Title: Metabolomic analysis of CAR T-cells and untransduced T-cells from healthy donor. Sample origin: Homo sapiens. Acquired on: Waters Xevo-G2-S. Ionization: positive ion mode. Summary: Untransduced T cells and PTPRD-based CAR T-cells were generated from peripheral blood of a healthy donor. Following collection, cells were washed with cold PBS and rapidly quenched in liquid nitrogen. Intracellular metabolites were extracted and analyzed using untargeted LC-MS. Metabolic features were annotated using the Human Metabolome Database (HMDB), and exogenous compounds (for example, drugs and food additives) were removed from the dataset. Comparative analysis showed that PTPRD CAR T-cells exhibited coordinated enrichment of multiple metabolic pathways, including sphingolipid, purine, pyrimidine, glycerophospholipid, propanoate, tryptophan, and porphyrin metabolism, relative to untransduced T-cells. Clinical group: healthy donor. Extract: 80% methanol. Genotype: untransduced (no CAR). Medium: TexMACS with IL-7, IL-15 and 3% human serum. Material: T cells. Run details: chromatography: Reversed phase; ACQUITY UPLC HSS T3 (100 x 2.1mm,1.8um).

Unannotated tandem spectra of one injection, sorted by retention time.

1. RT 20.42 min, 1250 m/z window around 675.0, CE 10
strong (>30%): 85.0
medium (5-30%): 72.0 98.0 99.0 101.0 102.0 104.0 117.0 125.0 126.0 136.1 140.9 156.9 184.9 193.0 201.1 214.9 252.9 279.1 351.2 365.2 379.2

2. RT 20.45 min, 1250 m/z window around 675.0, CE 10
strong (>30%): 85.0 136.1
medium (5-30%): 97.0 98.0 99.0 101.0 104.0 107.0 117.0 119.0 125.0 139.0 156.9 184.9 193.0 201.1 214.9 252.9 279.1 351.2 365.2 532.0

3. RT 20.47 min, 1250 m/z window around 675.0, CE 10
strong (>30%): 85.0 136.1
medium (5-30%): 97.0 98.0 99.0 104.0 117.0 119.0 125.0 137.1 139.0 156.9 184.9 193.0 201.1 279.1 338.9 378.9 532.0 578.0
weak (<5%): 107.0 178.1

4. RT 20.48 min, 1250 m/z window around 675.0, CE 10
strong (>30%): 136.1
medium (5-30%): 85.0 98.0 99.0 117.0 119.0 125.0 137.1 156.9 201.1 279.1 338.9 378.9 532.0 578.0
weak (<5%): 97.0 97.0 104.0 148.1 178.1 184.9 354.8

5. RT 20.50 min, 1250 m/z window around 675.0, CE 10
strong (>30%): 136.1
medium (5-30%): 85.0 98.0 99.0 119.0 137.1 156.9 201.1 279.1 338.9 378.9 532.0 578.0
weak (<5%): 97.0 97.0 104.0 114.0 125.0 148.1 178.1 320.8 354.8

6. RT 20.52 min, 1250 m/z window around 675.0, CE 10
strong (>30%): 136.1
medium (5-30%): 85.0 97.0 98.0 99.0 114.0 119.0 137.1 148.1 156.9 178.1 201.1 279.1 338.9 354.8 378.9 532.0 578.0
weak (<5%): 72.9 97.0 117.0 125.0

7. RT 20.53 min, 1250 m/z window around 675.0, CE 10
strong (>30%): 136.1
medium (5-30%): 72.9 85.0 97.0 98.0 99.0 114.0 119.0 137.1 148.1 156.9 178.1 201.1 279.1 354.8 378.9 532.0 578.0
weak (<5%): 97.0 123.0 142.0 338.9

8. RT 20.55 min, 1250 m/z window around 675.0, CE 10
strong (>30%): 98.0 136.1
medium (5-30%): 72.9 85.0 97.0 99.0 114.0 119.0 123.0 137.1 142.0 148.1 156.9 172.9 178.1 201.1 279.1 354.8 378.9 532.0 578.0
weak (<5%): 177.1

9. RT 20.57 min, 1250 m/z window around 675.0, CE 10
strong (>30%): 98.0 136.1
medium (5-30%): 72.9 85.0 97.0 99.0 114.0 119.0 123.0 137.1 142.0 148.1 156.9 172.9 177.1 178.1 201.1 279.1 354.8 378.9 532.0 578.0

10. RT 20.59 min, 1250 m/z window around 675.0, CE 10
strong (>30%): 98.0 136.1
medium (5-30%): 55.9 72.9 85.0 97.0 99.0 114.0 119.0 123.0 137.1 142.0 148.1 156.9 172.9 178.1 201.1 279.1 354.8 378.9 532.0 578.0

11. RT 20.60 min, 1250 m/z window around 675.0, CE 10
strong (>30%): 98.0 136.1
medium (5-30%): 55.9 56.9 72.9 85.0 97.0 99.0 114.0 119.0 123.0 137.1 142.0 148.1 156.9 172.9 177.1 178.1 201.1 279.1 354.8 532.0

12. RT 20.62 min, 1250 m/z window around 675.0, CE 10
strong (>30%): 98.0 136.1
medium (5-30%): 55.9 56.9 72.9 85.0 90.9 97.0 99.0 114.0 119.0 123.0 142.0 148.1 156.9 172.9 178.1 201.1 201.9 279.1 354.8 532.0

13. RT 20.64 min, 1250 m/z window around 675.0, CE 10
strong (>30%): 72.9 97.0 98.0 114.0 136.1
medium (5-30%): 55.9 56.9 69.0 85.0 90.9 99.0 100.9 123.0 129.0 142.0 148.1 156.9 172.9 201.1 201.9 279.1 354.8

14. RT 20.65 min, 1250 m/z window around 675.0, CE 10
strong (>30%): 72.9 97.0 98.0 114.0 136.1
medium (5-30%): 55.9 56.9 69.0 85.0 90.9 99.0 100.9 123.0 129.0 131.9 142.0 148.1 172.9 201.1 201.9 246.9 279.1

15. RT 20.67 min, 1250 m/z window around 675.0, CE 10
strong (>30%): 72.9 97.0 98.0 114.0 136.1 172.9
medium (5-30%): 55.9 56.9 69.0 85.0 90.9 99.0 100.9 123.0 129.0 131.9 142.0 148.1 201.1 201.9 246.9 279.1

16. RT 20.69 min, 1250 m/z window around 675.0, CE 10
strong (>30%): 72.9 97.0 98.0 114.0 136.1 172.9
medium (5-30%): 55.9 56.9 69.0 85.0 90.9 92.9 99.0 123.0 129.0 131.9 142.0 148.1 201.1 201.9 246.9 279.1

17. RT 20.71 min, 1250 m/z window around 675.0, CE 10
strong (>30%): 72.9 90.9 97.0 98.0 114.0 136.1 172.9
medium (5-30%): 55.9 56.9 85.0 92.9 99.0 100.9 102.0 123.0 128.9 129.0 131.9 142.0 201.9 246.9 279.1

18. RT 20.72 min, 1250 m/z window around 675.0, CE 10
strong (>30%): 72.9 90.9 97.0 98.0 114.0 136.1 172.9
medium (5-30%): 55.9 56.9 85.0 92.9 99.0 100.9 102.0 123.0 128.9 129.0 131.9 142.0 201.1 201.9 279.1

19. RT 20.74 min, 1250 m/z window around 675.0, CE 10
strong (>30%): 72.9 90.9 97.0 98.0 114.0 136.1 172.9
medium (5-30%): 55.9 56.9 85.0 92.9 99.0 100.9 102.0 123.0 128.9 129.0 131.9 142.0 201.1 201.9 279.1

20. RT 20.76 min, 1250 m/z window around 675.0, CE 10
strong (>30%): 72.9 97.0 98.0 114.0 136.1 172.9
medium (5-30%): 55.9 56.9 85.0 90.9 99.0 100.9 102.0 123.0 128.9 129.0 131.9 142.0 201.1 201.9 246.9 279.1

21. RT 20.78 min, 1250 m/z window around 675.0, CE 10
strong (>30%): 72.9 97.0 98.0 114.0 136.1 172.9
medium (5-30%): 55.9 56.9 85.0 90.9 99.0 100.9 102.0 113.0 123.0 128.9 129.0 142.0 173.9 201.9 246.9 279.1

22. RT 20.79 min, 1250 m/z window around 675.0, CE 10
strong (>30%): 72.9 97.0 98.0 114.0 136.1 172.9
medium (5-30%): 55.9 56.9 85.0 99.0 100.9 102.0 123.0 128.9 129.0 142.0 156.9 173.9 201.1 201.9 246.9 279.1

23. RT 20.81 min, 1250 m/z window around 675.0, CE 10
strong (>30%): 72.9 97.0 98.0 114.0 172.9
medium (5-30%): 55.9 56.9 69.0 85.0 99.0 100.9 123.0 128.9 129.0 136.1 142.0 156.9 173.9 201.1 201.9 246.9 279.1

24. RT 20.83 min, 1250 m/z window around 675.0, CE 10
strong (>30%): 72.9 97.0 98.0 114.0 172.9
medium (5-30%): 55.9 56.9 69.0 85.0 99.0 100.9 123.0 128.9 129.0 136.1 142.0 157.9 173.9 201.1 201.9 246.9 279.1

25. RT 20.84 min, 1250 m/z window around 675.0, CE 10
strong (>30%): 72.9 97.0 98.0 114.0 172.9
medium (5-30%): 55.9 56.9 69.0 81.9 85.0 99.0 100.9 123.0 128.9 129.0 136.1 142.0 173.9 201.1 201.9 246.9 279.1

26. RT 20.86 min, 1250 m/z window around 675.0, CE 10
strong (>30%): 72.9 97.0 98.0 114.0 172.9
medium (5-30%): 55.9 56.9 69.0 85.0 99.0 100.9 123.0 128.9 129.0 136.1 142.0 173.9 201.1 201.9 217.9 246.9 279.1

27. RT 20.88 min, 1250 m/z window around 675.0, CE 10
strong (>30%): 72.9 97.0 98.0 114.0 172.9
medium (5-30%): 55.9 56.9 69.0 85.0 99.0 100.9 123.0 128.9 129.0 136.1 142.0 173.9 201.1 201.9 217.9 246.9 279.1

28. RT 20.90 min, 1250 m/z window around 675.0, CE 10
strong (>30%): 72.9 97.0 98.0 114.0 172.9
medium (5-30%): 55.9 56.9 69.0 85.0 99.0 100.9 123.0 128.9 129.0 136.1 142.0 173.9 201.1 201.9 217.9 246.9 279.1

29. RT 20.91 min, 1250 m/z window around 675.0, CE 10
strong (>30%): 72.9 97.0 98.0 114.0
medium (5-30%): 55.9 56.9 69.0 85.0 99.0 100.9 123.0 125.0 128.9 129.0 136.1 142.0 172.9 173.9 201.1 201.9 246.9 279.1

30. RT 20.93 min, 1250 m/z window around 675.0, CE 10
strong (>30%): 72.9 97.0 98.0 114.0 136.1
medium (5-30%): 55.9 56.9 85.0 99.0 100.9 123.0 125.0 128.9 129.0 142.0 172.9 173.9 201.1 201.9 217.9 246.9 279.1
